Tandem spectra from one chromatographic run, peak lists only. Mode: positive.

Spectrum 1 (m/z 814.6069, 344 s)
strong (>30%): 756.5547
medium (5-30%): 184.0725 814.6037
weak (<5%): 629.5369 796.5848

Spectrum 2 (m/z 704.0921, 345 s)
strong (>30%): 184.0729
medium (5-30%): 124.9997 185.0755
weak (<5%): 86.0971 166.0619 685.5651 686.5686 701.3281

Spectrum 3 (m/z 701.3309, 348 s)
strong (>30%): 184.0711 559.4723 560.4785
medium (5-30%): 285.2447 560.4543 683.5670
weak (<5%): 124.9958 683.5411

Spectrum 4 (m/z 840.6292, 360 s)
strong (>30%): 782.5691
medium (5-30%): 184.0730 840.6218
weak (<5%): 653.5396 655.5504 757.5589

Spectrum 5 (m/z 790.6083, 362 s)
strong (>30%): 732.5560
medium (5-30%): 184.0732 369.3534 649.5131 790.6077
weak (<5%): 404.3884

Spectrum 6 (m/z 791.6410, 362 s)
strong (>30%): 733.5590
medium (5-30%): 184.0730 732.5507
weak (<5%): 185.0769 369.3491 370.3559 404.3889 405.3921 650.5223

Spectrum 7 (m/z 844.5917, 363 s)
strong (>30%): 844.5845
medium (5-30%): 184.0727 785.4495
weak (<5%): 339.2980 365.3087 757.5771 786.5759 827.5699

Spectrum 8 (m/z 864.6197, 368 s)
strong (>30%): 522.5232 540.5336 864.6326
medium (5-30%): 806.5714
weak (<5%): 184.0734 256.2674 266.2873 284.2939 302.3040 504.5117 679.5602 702.5864 723.5339 733.5688

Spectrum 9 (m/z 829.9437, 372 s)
strong (>30%): 184.0728 811.6085
medium (5-30%): 185.0741 629.5436 647.5179 746.5642 746.5943 809.5853
weak (<5%): 125.0007 524.3734 644.5674 647.4920 771.4912 771.5134 771.5584 771.5867 808.5696 808.5858 812.5740

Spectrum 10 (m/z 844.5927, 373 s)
strong (>30%): 844.5823
medium (5-30%): 184.0738 339.2914 391.3237 628.5400 827.5774
weak (<5%): 340.3009 341.3008 367.3247 627.5232 627.5865 758.5573 759.5849 761.5467 761.5922 784.5208 785.6178 786.5881 791.5731 808.5999 809.5836 826.6002

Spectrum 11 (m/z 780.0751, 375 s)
strong (>30%): 184.0733 597.4842 721.4780 758.5713 759.5718
medium (5-30%): 146.9816 575.5039 591.5198 591.5408 638.5387 639.5267 733.5546 734.5631 760.5554 760.5810
weak (<5%): 759.6069 771.5853

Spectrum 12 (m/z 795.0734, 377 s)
strong (>30%): 184.0725 758.5654 759.5711 780.5433 780.5714 781.5641
medium (5-30%): 526.3218 597.4831 647.4944 648.5189 652.5009 653.5510 721.4722 722.4774 735.4977 760.5757 771.4922 772.4946 783.5950 784.5767 784.5983 795.0695

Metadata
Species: Homo sapiens
Dose: 200 µM oleate for 24 h
Treatment: BSA-oleate
Strain: HuH-7_Lok
Medium: delipidated serum DMEM
Material: HuH-7_Lok liver cell line cells
Genotype: GCKR knockdown (shRNA)
Dataset: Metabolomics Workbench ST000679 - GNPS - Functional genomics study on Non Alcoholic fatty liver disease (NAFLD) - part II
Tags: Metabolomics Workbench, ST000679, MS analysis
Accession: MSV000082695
